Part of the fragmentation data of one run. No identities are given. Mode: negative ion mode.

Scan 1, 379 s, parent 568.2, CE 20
Abundant (above 50% of base peak): 283.3. Less abundant (10-50%): 508.2. Low abundance (below 10%): 283.6.

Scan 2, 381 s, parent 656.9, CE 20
Abundant (above 50% of base peak): 386.9, 472.9, 492.9, 616.9, 636.8, 656.8. Less abundant (10-50%): 392.9, 412.9, 428.9, 432.9, 446.9, 466.9, 516.9, 576.9.

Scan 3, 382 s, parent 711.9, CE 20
Abundant (above 50% of base peak): 391.9, 447.9, 467.9, 483.9, 651.9, 671.9, 711.9. Less abundant (10-50%): 415.0, 444.9, 505.8, 547.9, 567.9, 691.9, 693.8.

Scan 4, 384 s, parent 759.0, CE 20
Abundant (above 50% of base peak): 514.9, 678.9, 738.9, 758.8. Less abundant (10-50%): 427.0, 494.9, 508.9, 534.9, 552.9, 554.9, 618.9, 638.8, 658.8, 698.9.

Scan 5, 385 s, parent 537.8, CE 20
Abundant (above 50% of base peak): 537.4, 537.9. Less abundant (10-50%): 333.9, 353.9, 367.9, 373.9, 391.9, 413.9, 418.0, 457.9, 477.9, 497.9, 517.9, 519.7.

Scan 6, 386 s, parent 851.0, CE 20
Abundant (above 50% of base peak): 606.9, 706.8, 771.1, 850.8. Less abundant (10-50%): 301.0, 406.9, 411.0, 463.0, 560.9, 563.0, 565.0, 584.9, 603.4, 686.9.

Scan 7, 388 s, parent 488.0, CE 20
Abundant (above 50% of base peak): 488.2. Less abundant (10-50%): 210.9, 304.1, 324.0, 427.9, 467.9, 487.9. Low abundance (below 10%): 328.1, 366.0, 367.9, 407.9, 442.2, 444.2, 447.9.

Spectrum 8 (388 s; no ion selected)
Abundant (above 50% of base peak): 480.3. Less abundant (10-50%): 489.7, 519.2. Low abundance (below 10%): 401.1, 568.7, 894.3.

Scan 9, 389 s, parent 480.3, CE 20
Abundant (above 50% of base peak): 283.2. Less abundant (10-50%): 480.2.

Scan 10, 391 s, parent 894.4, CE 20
Abundant (above 50% of base peak): 394.9, 461.2, 539.9, 542.9, 582.0, 626.8, 834.9. Less abundant (10-50%): 303.0, 452.9, 473.2, 476.9, 508.9, 568.8, 708.8.

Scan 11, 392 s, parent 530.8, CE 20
Abundant (above 50% of base peak): 530.9. Less abundant (10-50%): 319.0, 329.0, 347.0, 366.9, 370.9, 382.9, 386.9, 390.9, 407.0, 411.0, 470.9, 490.9, 510.9.

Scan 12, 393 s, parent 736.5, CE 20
Abundant (above 50% of base peak): 298.3. Less abundant (10-50%): 300.2, 317.4, 355.0, 434.9, 506.1, 532.9, 552.8, 636.9, 676.8, 696.8, 716.8, 736.3, 736.8.

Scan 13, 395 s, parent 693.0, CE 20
Abundant (above 50% of base peak): 440.9, 443.9, 448.8, 468.9, 488.9, 508.8, 528.9, 652.9, 692.9, 693.3. Less abundant (10-50%): 339.1, 464.9, 548.9, 672.9.

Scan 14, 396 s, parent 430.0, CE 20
Abundant (above 50% of base peak): 430.1. Less abundant (10-50%): 370.0, 384.2, 389.9, 401.2, 410.0. Low abundance (below 10%): 306.0, 306.2, 330.0, 343.9, 350.0, 372.2, 386.3, 412.2.

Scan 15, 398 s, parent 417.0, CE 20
Abundant (above 50% of base peak): 417.0. Less abundant (10-50%): 308.9, 317.0, 333.0, 336.9, 353.0, 356.9, 373.1, 376.9, 396.9. Low abundance (below 10%): 273.0, 307.0, 360.1, 398.9.

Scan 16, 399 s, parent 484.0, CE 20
Abundant (above 50% of base peak): 312.3. Low abundance (below 10%): 312.8.

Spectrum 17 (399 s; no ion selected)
Abundant (above 50% of base peak): 489.0, 568.5. Less abundant (10-50%): 425.0, 480.5, 693.0. Low abundance (below 10%): 507.3, 513.5.

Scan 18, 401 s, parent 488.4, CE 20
Abundant (above 50% of base peak): 488.2. Less abundant (10-50%): 305.0, 342.9, 388.9, 408.9, 427.9, 428.9, 444.2, 448.9, 468.9. Low abundance (below 10%): 321.0, 364.9, 447.9, 467.9.

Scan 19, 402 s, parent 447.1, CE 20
Abundant (above 50% of base peak): 446.9. Less abundant (10-50%): 301.0, 303.0, 317.0, 323.0, 327.0, 343.0, 347.0, 359.0, 367.0, 387.0, 401.2, 406.9, 426.9.

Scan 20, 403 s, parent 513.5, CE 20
Abundant (above 50% of base peak): 513.2. Less abundant (10-50%): 211.0, 255.2, 329.9, 353.1, 390.0, 394.0, 453.9, 467.2, 467.6, 469.3, 474.0, 494.0, 513.9.

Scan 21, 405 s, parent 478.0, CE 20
Abundant (above 50% of base peak): 304.2, 477.9, 478.2. Less abundant (10-50%): 172.1, 173.2, 306.1, 332.0, 334.0, 357.9, 377.9, 397.9, 417.9, 457.9, 459.7.

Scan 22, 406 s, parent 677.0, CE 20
Abundant (above 50% of base peak): 473.0, 636.9, 656.9, 676.9. Less abundant (10-50%): 305.0, 319.0, 393.0, 428.9, 471.2, 512.9, 576.9, 657.3, 658.9, 677.3.

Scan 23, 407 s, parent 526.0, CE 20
Abundant (above 50% of base peak): 526.1. Less abundant (10-50%): 311.2, 359.9, 381.9, 480.2, 485.9, 506.0. Low abundance (below 10%): 354.0, 362.0, 396.1, 401.9, 406.0, 425.9, 445.9.

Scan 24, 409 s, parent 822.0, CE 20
Abundant (above 50% of base peak): 303.3, 517.9, 821.8, 822.2. Less abundant (10-50%): 303.2, 386.9, 399.0, 469.9, 482.0, 485.9, 555.8, 582.0, 634.0, 637.8.

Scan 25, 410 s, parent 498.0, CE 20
Abundant (above 50% of base peak): 497.9, 498.2. Less abundant (10-50%): 282.3, 311.2, 312.3, 325.1, 334.0, 394.0, 398.0, 398.3, 437.9, 452.2, 454.2, 477.9.

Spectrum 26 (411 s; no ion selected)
Abundant (above 50% of base peak): 450.4.

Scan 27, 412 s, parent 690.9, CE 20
Abundant (above 50% of base peak): 400.9, 482.9, 486.9, 490.8, 590.8, 650.9, 670.9, 690.8, 691.2. Less abundant (10-50%): 398.9, 459.0, 485.0, 506.9, 565.0.

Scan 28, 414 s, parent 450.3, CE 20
Abundant (above 50% of base peak): 450.2. Less abundant (10-50%): 193.0, 404.2. Low abundance (below 10%): 172.1, 213.0, 326.0, 350.0, 354.3, 362.1, 370.0, 390.0, 409.9, 421.2, 429.9.

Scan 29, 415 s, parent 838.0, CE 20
Abundant (above 50% of base peak): 303.2, 409.1, 837.8. Less abundant (10-50%): 318.0, 362.1, 363.0, 372.0, 509.9, 538.0, 612.0, 659.0, 673.9, 757.8, 838.2.

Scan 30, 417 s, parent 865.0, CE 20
Abundant (above 50% of base peak): 303.2, 353.0, 381.0, 435.1, 459.0, 501.0, 585.0, 660.9, 764.8, 804.8, 824.8, 864.8. Less abundant (10-50%): 317.0, 536.9.

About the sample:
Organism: Mus musculus
Instrument: ABI Sciex 5500 QTrap
Preparation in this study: Lens homogenized in PBS, chloroform/methanol extraction with NaCl phase separation, dried organic phase reconstituted in chloroform/methanol; reversed-phase C18 LC, negative mode on ABI Sciex 5500 QTrap (EMS with IDA, precursor scans).
Study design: Lipidomics of mouse embryonic lenses at E18.5 comparing Gpx4 knockout with wild type to test how GPX4 loss affects phospholipids and oxidized phospholipids. Four pooled lens samples per genotype were each acquired with three scan types.
Genotype: wild type
Material: embryonic eye lens
Method: precursor scan 283, negative mode, C18
Time: embryonic day 18.5
Data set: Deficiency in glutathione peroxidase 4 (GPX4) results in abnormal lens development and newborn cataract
